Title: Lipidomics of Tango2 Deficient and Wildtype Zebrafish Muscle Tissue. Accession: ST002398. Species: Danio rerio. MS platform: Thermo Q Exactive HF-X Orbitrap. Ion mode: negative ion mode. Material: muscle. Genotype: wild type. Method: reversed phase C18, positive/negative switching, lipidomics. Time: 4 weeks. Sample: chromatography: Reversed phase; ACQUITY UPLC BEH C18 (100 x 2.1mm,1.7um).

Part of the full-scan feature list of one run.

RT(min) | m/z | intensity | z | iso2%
5.34 | 432.0686 | 4.9e5 | - | -
5.34 | 301.6887 | 3.6e5 | - | -
5.34 | 432.1231 | 2.6e5 | - | -
5.34 | 423.3848 | 2.0e5 | - | -
5.34 | 308.9970 | 1.6e5 | - | -
5.36 | 428.0756 | 1.5e6 | 1 | 101
5.36 | 843.5485 | 5.9e5 | - | -
5.36 | 1765.9571 | 4.1e5 | - | -
5.36 | 494.3623 | 3.7e5 | - | -
5.36 | 481.2026 | 2.7e5 | - | -
5.36 | 300.9910 | 1.8e5 | - | -
5.39 | 470.1477 | 4.9e5 | - | -
5.39 | 504.1282 | 3.3e5 | - | -
5.39 | 501.0159 | 2.9e5 | - | -
5.39 | 867.0840 | 2.6e5 | - | -
5.39 | 319.8171 | 2.4e5 | - | -
5.39 | 554.3835 | 2.3e5 | - | -
5.39 | 217.8500 | 1.9e5 | - | -
5.41 | 862.6075 | 1.1e6 | 1 | -
5.41 | 506.1249 | 3.1e5 | - | -
5.41 | 793.0667 | 1.8e5 | - | -
5.43 | 471.0250 | 2.5e5 | - | -
5.46 | 207.8366 | 5.4e5 | - | -
5.46 | 395.1217 | 5.3e5 | - | -
5.46 | 862.5245 | 3.9e5 | - | -
5.46 | 431.0124 | 3.2e5 | - | -
5.46 | 440.9964 | 2.9e5 | - | -
5.46 | 320.9965 | 2.6e5 | - | -
5.48 | 218.9798 | 5.9e5 | - | -
5.48 | 794.0805 | 3.5e5 | - | -
5.48 | 1007.2621 | 2.7e5 | - | -
5.48 | 324.9902 | 1.8e5 | - | -
5.51 | 464.3155 | 2.1e6 | 1 | -
5.51 | 218.9069 | 8.6e5 | - | -
5.51 | 415.0187 | 2.0e5 | - | -
5.53 | 225.7983 | 2.1e5 | - | -
5.53 | 246.9997 | 2.0e5 | - | -
5.56 | 466.3311 | 6.6e5 | - | -
5.56 | 755.5170 | 4.8e5 | - | -
5.56 | 206.9726 | 3.8e5 | - | -
5.56 | 1365.9801 | 3.1e5 | - | -
5.56 | 669.0518 | 3.0e5 | - | -
5.56 | 423.0068 | 1.8e5 | - | -
5.56 | 297.2437 | 1.6e5 | - | -
5.58 | 864.5394 | 3.7e5 | - | -
5.58 | 862.5347 | 3.2e5 | - | -
5.58 | 332.9969 | 2.6e5 | - | -
5.58 | 297.8694 | 2.3e5 | - | -
5.61 | 481.2024 | 4.2e5 | - | -
5.61 | 460.1549 | 2.5e5 | - | -
5.61 | 385.0095 | 2.2e5 | - | -
5.63 | 263.8895 | 3.9e5 | - | -
5.63 | 493.1119 | 2.2e5 | - | -
5.63 | 245.0795 | 2.0e5 | - | -
5.68 | 796.0857 | 2.4e5 | - | -
5.68 | 456.0878 | 1.9e5 | - | -
5.71 | 498.0988 | 4.2e5 | - | -
5.75 | 496.1023 | 7.5e5 | - | -
5.75 | 851.1067 | 3.4e5 | - | -
5.75 | 539.0313 | 2.6e5 | - | -
5.78 | 819.5487 | 7.9e5 | 1 | -
5.78 | 862.5879 | 7.5e5 | 1 | -
5.80 | 221.8426 | 1.6e6 | - | -
5.80 | 218.9091 | 8.3e5 | - | -
5.80 | 863.5521 | 7.1e5 | - | -
5.85 | 781.5322 | 1.0e6 | 1 | -
5.85 | 476.0867 | 8.2e5 | - | -
5.85 | 478.0836 | 5.6e5 | - | -
5.85 | 339.1636 | 4.5e5 | - | -
5.85 | 446.1615 | 3.7e5 | - | -
5.85 | 594.3975 | 3.4e5 | - | -
5.85 | 846.0828 | 3.3e5 | - | -
5.85 | 220.8452 | 2.4e5 | - | -
5.85 | 324.9910 | 2.3e5 | - | -
5.87 | 863.5280 | 1.0e6 | - | -
5.87 | 383.1035 | 4.5e5 | - | -
5.87 | 636.3403 | 4.2e5 | - | -
5.87 | 451.0186 | 3.6e5 | - | -
5.87 | 1136.2420 | 3.4e5 | - | -
5.87 | 436.0273 | 2.7e5 | - | -
5.87 | 206.9726 | 2.7e5 | - | -
5.90 | 426.1047 | 1.5e6 | - | -
5.90 | 440.1562 | 1.1e6 | - | -
5.90 | 428.1011 | 1.0e6 | - | -
5.90 | 862.6376 | 4.5e5 | - | -
5.90 | 442.1678 | 3.5e5 | - | -
5.90 | 266.9869 | 3.4e5 | - | -
5.92 | 423.3855 | 2.2e6 | 1 | -
5.92 | 732.4646 | 7.1e5 | 1 | -
5.92 | 505.3372 | 6.0e5 | - | -
5.92 | 430.1137 | 3.9e5 | - | -
5.92 | 229.9206 | 3.7e5 | - | -
5.92 | 656.3984 | 2.3e5 | - | -
5.92 | 283.0001 | 2.1e5 | - | -
5.95 | 401.1241 | 1.9e6 | 1 | 31
5.95 | 219.8919 | 1.4e6 | - | -
5.95 | 398.1245 | 1.3e6 | - | -
5.95 | 399.1234 | 1.1e6 | - | -
5.95 | 725.6436 | 1.0e6 | 1 | -
5.95 | 414.0801 | 9.8e5 | - | -
5.95 | 400.1250 | 8.9e5 | - | -
5.95 | 381.1066 | 7.9e5 | 1 | -
5.95 | 662.3557 | 7.2e5 | - | -
5.95 | 371.1536 | 5.5e5 | - | -
5.95 | 223.8860 | 5.2e5 | - | -
5.95 | 341.0033 | 3.4e5 | - | -
5.95 | 376.1299 | 3.3e5 | - | -
5.95 | 231.9177 | 3.0e5 | - | -
5.97 | 325.1851 | 2.5e6 | 1 | -
5.97 | 353.2013 | 2.3e6 | 1 | -
5.97 | 735.5842 | 1.8e6 | 1 | 41
5.97 | 397.2275 | 1.4e6 | 1 | -
5.97 | 255.2334 | 1.4e6 | - | -
5.97 | 221.8889 | 1.2e6 | - | -
5.97 | 339.2006 | 1.2e6 | - | -
5.97 | 337.2059 | 1.1e6 | - | -
5.97 | 395.1253 | 1.0e6 | - | -
5.97 | 321.2109 | 1.0e6 | - | -
5.97 | 441.2536 | 9.0e5 | - | -
5.97 | 381.2324 | 8.8e5 | - | -
5.97 | 374.1329 | 6.8e5 | - | -
5.97 | 442.1527 | 6.1e5 | - | -
5.97 | 715.6149 | 5.9e5 | 1 | -
5.97 | 433.1137 | 5.8e5 | - | -
5.97 | 205.8396 | 5.5e5 | - | -
5.97 | 297.1531 | 5.1e5 | - | -
5.97 | 428.1430 | 4.0e5 | - | -
5.97 | 353.1638 | 3.8e5 | - | -
5.97 | 433.3329 | 3.6e5 | - | -
5.97 | 381.3384 | 3.1e5 | - | -
5.97 | 409.3116 | 2.2e5 | - | -
5.99 | 745.6123 | 2.5e6 | 1 | 13
5.99 | 466.1721 | 1.8e6 | 1 | 60
5.99 | 454.1170 | 1.8e6 | 1 | -
5.99 | 473.2837 | 1.7e6 | 1 | -
5.99 | 218.9053 | 1.3e6 | - | -
5.99 | 502.1027 | 8.5e5 | 1 | -
5.99 | 423.1391 | 7.1e5 | - | -
5.99 | 479.4117 | 6.4e5 | - | -
5.99 | 682.4146 | 5.7e5 | - | -
5.99 | 456.1312 | 5.4e5 | - | -
5.99 | 215.8685 | 5.2e5 | - | -
5.99 | 493.4275 | 5.2e5 | - | -
5.99 | 458.1305 | 4.5e5 | - | -
5.99 | 699.6067 | 3.5e5 | - | -
5.99 | 481.4272 | 3.4e5 | - | -
5.99 | 462.1494 | 3.3e5 | - | -
5.99 | 235.9262 | 3.1e5 | - | -
6.02 | 424.1403 | 1.2e6 | - | -
6.02 | 762.6030 | 9.5e5 | 1 | -
6.02 | 690.3704 | 7.7e5 | - | -
6.02 | 429.1415 | 7.3e5 | - | -
6.02 | 472.1774 | 6.6e5 | - | -
6.02 | 468.1842 | 6.0e5 | - | -
6.02 | 689.3754 | 5.4e5 | - | -
6.02 | 457.1294 | 4.8e5 | - | -
6.02 | 518.1229 | 4.7e5 | - | -
6.02 | 357.2805 | 4.3e5 | - | -
6.02 | 485.2798 | 4.0e5 | - | -
6.02 | 425.2584 | 3.8e5 | - | -
6.02 | 471.0248 | 2.8e5 | - | -
6.02 | 417.2251 | 2.8e5 | - | -
6.04 | 427.1395 | 1.6e6 | - | -
6.04 | 407.1220 | 9.5e5 | 1 | 73
6.04 | 459.1301 | 6.0e5 | - | -
6.04 | 401.1505 | 5.3e5 | - | -
6.04 | 402.1453 | 4.5e5 | - | -
6.04 | 520.1198 | 4.4e5 | - | -
6.04 | 379.1799 | 2.9e5 | - | -
6.04 | 450.1243 | 2.7e5 | - | -
6.04 | 461.1318 | 2.3e5 | - | -
6.07 | 708.4295 | 6.0e5 | - | -
6.07 | 223.8393 | 4.5e5 | - | -
6.07 | 456.1139 | 4.0e5 | - | -
6.07 | 888.0664 | 3.8e5 | - | -
6.07 | 488.1868 | 3.5e5 | - | -
6.07 | 217.8654 | 2.9e5 | - | -
6.09 | 440.0956 | 1.5e6 | 1 | -
6.09 | 688.3717 | 1.4e6 | - | -
6.09 | 400.1486 | 1.2e6 | - | -
6.09 | 421.1412 | 1.1e6 | - | -
6.09 | 425.1395 | 1.1e6 | - | -
6.09 | 426.1406 | 8.8e5 | - | -
6.09 | 453.1234 | 8.2e5 | - | -
6.09 | 327.0055 | 7.0e5 | - | -
6.09 | 397.1693 | 4.8e5 | - | -
6.09 | 477.3054 | 4.7e5 | - | -
6.09 | 691.3727 | 4.4e5 | - | -
6.09 | 861.0552 | 3.6e5 | - | -
6.09 | 203.8318 | 2.4e5 | - | -
6.11 | 863.5278 | 1.3e6 | - | -
6.11 | 504.0997 | 8.4e5 | - | -
6.11 | 646.4285 | 3.6e5 | - | -
6.11 | 536.3749 | 3.0e5 | - | -
6.11 | 245.0797 | 1.9e5 | - | -
6.14 | 219.8456 | 2.3e6 | - | -
6.14 | 512.1145 | 2.0e6 | 1 | 29
6.14 | 453.3958 | 7.9e5 | 1 | -
6.14 | 862.5863 | 7.1e5 | - | -
6.14 | 508.1829 | 4.5e5 | - | -
6.14 | 297.2436 | 3.1e5 | - | -
6.16 | 510.1177 | 1.7e6 | 1 | -
6.16 | 405.0158 | 2.6e5 | - | -
6.16 | 323.0131 | 2.0e5 | - | -
6.18 | 216.9829 | 3.7e5 | - | -
6.18 | 246.9999 | 2.2e5 | - | -
6.21 | 266.9865 | 2.6e5 | - | -
6.21 | 324.9908 | 2.5e5 | - | -
6.23 | 669.4604 | 5.8e5 | - | -
6.23 | 216.9892 | 3.3e5 | - | -
6.23 | 321.8143 | 2.8e5 | - | -
6.23 | 813.0729 | 2.7e5 | - | -
6.23 | 1666.9703 | 2.5e5 | - | -
6.23 | 225.7984 | 2.5e5 | - | -
6.23 | 248.9960 | 2.3e5 | - | -
6.25 | 791.5172 | 7.1e5 | - | -
6.25 | 910.1447 | 3.4e5 | - | -
6.25 | 281.0024 | 1.8e5 | - | -
6.28 | 763.6090 | 2.8e5 | - | -
6.28 | 437.4008 | 2.7e5 | - | -
6.28 | 420.9909 | 2.4e5 | - | -
6.28 | 300.9917 | 2.1e5 | - | -
6.30 | 855.5076 | 3.4e5 | - | -
6.30 | 827.4914 | 2.8e5 | - | -
6.30 | 446.1027 | 2.5e5 | - | -
6.30 | 460.1556 | 2.2e5 | - | -
6.32 | 468.1069 | 9.9e5 | - | -
6.32 | 470.1040 | 8.5e5 | - | -
6.32 | 483.1703 | 5.8e5 | - | -
6.32 | 837.5220 | 4.9e5 | 1 | -
6.32 | 385.0098 | 3.3e5 | - | -
6.32 | 472.1010 | 2.4e5 | - | -
6.35 | 518.1439 | 1.1e6 | 1 | -
6.35 | 522.1383 | 4.0e5 | - | -
6.35 | 837.0923 | 3.0e5 | - | -
6.35 | 508.3418 | 2.3e5 | - | -
6.35 | 451.3257 | 1.9e5 | - | -
6.37 | 864.5381 | 6.3e5 | - | -
6.37 | 758.4784 | 3.4e5 | - | -
6.37 | 1075.0786 | 3.4e5 | - | -
6.39 | 482.1670 | 2.5e6 | - | -
6.39 | 411.1348 | 9.2e5 | - | -
6.39 | 863.5780 | 6.4e5 | - | -
6.39 | 936.4762 | 4.0e5 | - | -
6.41 | 484.1638 | 1.7e6 | 1 | 21
6.41 | 409.1380 | 1.6e6 | - | -
6.41 | 520.1407 | 1.1e6 | 1 | -
6.41 | 853.5080 | 6.4e5 | 1 | -
6.41 | 880.5265 | 4.8e5 | - | -
6.41 | 1765.9550 | 4.4e5 | - | -
6.41 | 669.2162 | 3.5e5 | - | -
6.41 | 206.9726 | 3.5e5 | - | -
6.41 | 495.1091 | 2.8e5 | - | -
6.41 | 283.0003 | 2.2e5 | - | -
6.41 | 308.9978 | 1.8e5 | - | -
6.44 | 430.0911 | 2.0e6 | - | -
6.44 | 369.1741 | 4.2e5 | - | -
6.44 | 672.2087 | 4.2e5 | - | -
6.44 | 435.1536 | 2.5e5 | - | -
6.44 | 599.0500 | 2.2e5 | - | -
6.44 | 240.9898 | 1.7e5 | - | -
6.46 | 434.0847 | 6.6e5 | - | -
6.46 | 906.1906 | 3.6e5 | - | -
6.46 | 501.0161 | 3.2e5 | - | -
6.48 | 734.4789 | 5.0e5 | - | -
6.48 | 269.2490 | 4.0e5 | - | -
6.48 | 434.0263 | 3.5e5 | - | -
6.48 | 391.0000 | 3.5e5 | - | -
6.48 | 919.1689 | 2.4e5 | - | -
6.51 | 863.6162 | 4.0e5 | - | -
6.51 | 440.1196 | 2.0e5 | - | -
6.51 | 423.0072 | 1.9e5 | - | -
6.53 | 670.2102 | 1.2e6 | 1 | -
6.53 | 507.3704 | 6.1e5 | 1 | -
6.53 | 851.1067 | 3.0e5 | - | -
6.53 | 822.0835 | 1.8e5 | - | -
6.55 | 668.2125 | 1.1e6 | - | -
6.55 | 406.9956 | 1.9e5 | - | -
6.57 | 255.8227 | 1.5e6 | - | -
6.57 | 564.3980 | 6.4e5 | 1 | -
6.57 | 467.4109 | 3.0e5 | - | -
6.57 | 324.9905 | 2.4e5 | - | -
6.57 | 204.9892 | 2.3e5 | - | -
6.57 | 531.3007 | 2.1e5 | - | -
6.60 | 366.2204 | 6.0e5 | - | -
6.60 | 669.0518 | 3.3e5 | - | -
6.60 | 541.0287 | 1.9e5 | - | -
6.60 | 217.8499 | 1.9e5 | - | -
6.60 | 368.9974 | 1.8e5 | - | -
6.60 | 227.7954 | 1.7e5 | - | -
6.62 | 218.9796 | 5.2e5 | - | -
6.62 | 427.3222 | 3.4e5 | - | -
6.62 | 465.4319 | 2.0e5 | - | -
6.64 | 218.9092 | 3.5e5 | - | -
6.64 | 921.1724 | 2.7e5 | - | -
6.64 | 861.6190 | 2.3e5 | - | -
6.64 | 246.9997 | 2.3e5 | - | -
6.64 | 479.3207 | 2.2e5 | - | -
6.64 | 540.0370 | 2.1e5 | - | -
6.64 | 330.9999 | 2.0e5 | - | -
6.64 | 373.0101 | 2.0e5 | - | -
6.64 | 467.0134 | 1.8e5 | - | -
6.64 | 270.9998 | 1.7e5 | - | -
6.67 | 538.4130 | 1.1e6 | 1 | -
6.67 | 699.2555 | 9.3e5 | - | -
6.67 | 701.2524 | 9.0e5 | 1 | 33
6.67 | 792.4849 | 7.6e5 | 1 | -
6.67 | 635.4124 | 3.4e5 | - | -
6.67 | 242.1761 | 2.3e5 | - | -
6.67 | 209.8337 | 1.9e5 | - | -
6.69 | 783.5483 | 2.0e6 | 1 | 14
6.69 | 863.5448 | 9.6e5 | - | -
6.69 | 490.1021 | 2.6e5 | - | -
6.69 | 220.8451 | 1.9e5 | - | -
6.71 | 432.0881 | 1.8e6 | 1 | -
6.71 | 431.0936 | 4.3e5 | - | -
6.71 | 491.3198 | 2.1e5 | - | -
6.71 | 895.1354 | 2.0e5 | - | -
6.71 | 526.1924 | 1.8e5 | - | -
6.74 | 725.6421 | 2.4e5 | - | -
6.76 | 458.1033 | 7.2e5 | - | -
6.76 | 298.9935 | 2.0e5 | - | -
6.79 | 551.4698 | 1.8e5 | - | -
6.81 | 509.3317 | 2.2e6 | 1 | -
6.81 | 818.5010 | 2.2e6 | 1 | 10
6.81 | 758.4781 | 1.2e6 | 1 | -
6.81 | 227.7954 | 2.7e5 | - | -
6.81 | 460.1000 | 2.2e5 | - | -
6.81 | 432.1236 | 1.8e5 | - | -
6.83 | 440.9970 | 2.9e5 | - | -
6.83 | 436.0276 | 2.1e5 | - | -
6.83 | 217.8654 | 2.0e5 | - | -
6.83 | 420.0688 | 1.7e5 | - | -
6.86 | 495.1087 | 1.7e5 | - | -
6.88 | 862.6117 | 1.0e6 | - | -
6.88 | 218.9031 | 5.7e5 | - | -
6.88 | 201.8347 | 2.7e5 | - | -
6.88 | 228.9893 | 2.0e5 | - | -
6.88 | 235.9260 | 1.9e5 | - | -
6.88 | 254.9862 | 1.7e5 | - | -
6.91 | 299.8660 | 2.9e5 | - | -
6.91 | 365.0031 | 2.3e5 | - | -
6.91 | 612.0393 | 1.9e5 | - | -
6.93 | 763.4576 | 1.0e6 | 1 | 26
6.93 | 261.8923 | 4.7e5 | - | -
6.93 | 864.5461 | 3.1e5 | - | -
6.93 | 297.8691 | 3.0e5 | - | -
6.93 | 1566.9698 | 2.4e5 | - | -
6.93 | 862.5454 | 2.3e5 | - | -
6.93 | 491.0492 | 1.9e5 | - | -
6.95 | 259.8163 | 6.7e5 | - | -
6.95 | 465.2077 | 3.3e5 | - | -
6.98 | 245.0795 | 2.3e5 | - | -
6.98 | 793.0659 | 1.9e5 | - | -
7.00 | 823.0749 | 3.9e5 | - | -
7.00 | 411.0058 | 3.3e5 | - | -
7.03 | 456.1071 | 7.7e5 | - | -
7.03 | 458.1036 | 7.7e5 | 1 | 35
7.03 | 864.5298 | 3.5e5 | - | -
7.03 | 263.8894 | 3.4e5 | - | -
7.03 | 283.0001 | 2.5e5 | - | -
7.03 | 266.9865 | 2.2e5 | - | -
7.03 | 401.0037 | 2.0e5 | - | -
7.05 | 815.4904 | 6.1e5 | 1 | -
7.05 | 809.5642 | 3.5e5 | - | -
7.05 | 481.0098 | 2.7e5 | - | -
7.05 | 735.4817 | 2.6e5 | - | -
7.05 | 358.9941 | 1.6e5 | - | -
7.07 | 794.5005 | 1.3e6 | 1 | -
7.07 | 493.3370 | 7.1e5 | 1 | -
7.07 | 730.4474 | 3.7e5 | - | -
7.07 | 217.8656 | 2.3e5 | - | -
7.10 | 1075.0789 | 2.8e5 | - | -
7.10 | 209.8336 | 2.5e5 | - | -
7.10 | 456.1326 | 2.2e5 | - | -
7.10 | 203.8316 | 2.1e5 | - | -
7.12 | 877.4896 | 6.0e5 | 1 | -
7.12 | 319.8171 | 2.9e5 | - | -
7.12 | 436.0273 | 2.5e5 | - | -
7.12 | 906.1908 | 2.1e5 | - | -
7.15 | 921.1733 | 2.4e5 | - | -
7.15 | 1007.2618 | 2.4e5 | - | -
7.15 | 599.0511 | 1.9e5 | - | -
7.17 | 862.5274 | 3.2e5 | - | -
7.17 | 321.8141 | 2.8e5 | - | -
7.17 | 344.9971 | 2.4e5 | - | -
7.19 | 863.5951 | 3.4e5 | - | -
7.19 | 380.9979 | 2.0e5 | - | -
7.19 | 217.8499 | 1.8e5 | - | -
7.22 | 784.4953 | 1.7e6 | 1 | 16
7.22 | 923.4647 | 2.9e5 | - | -
7.24 | 361.0094 | 2.3e5 | - | -
7.26 | 960.4287 | 4.2e5 | - | -
7.26 | 425.3065 | 3.3e5 | - | -
7.29 | 257.8197 | 1.8e6 | - | -
7.29 | 853.4884 | 1.3e6 | 1 | -
7.29 | 504.1183 | 4.9e5 | - | -
7.29 | 429.9983 | 2.6e5 | - | -
7.31 | 218.9031 | 1.1e6 | - | -
7.31 | 492.1101 | 9.8e5 | - | -
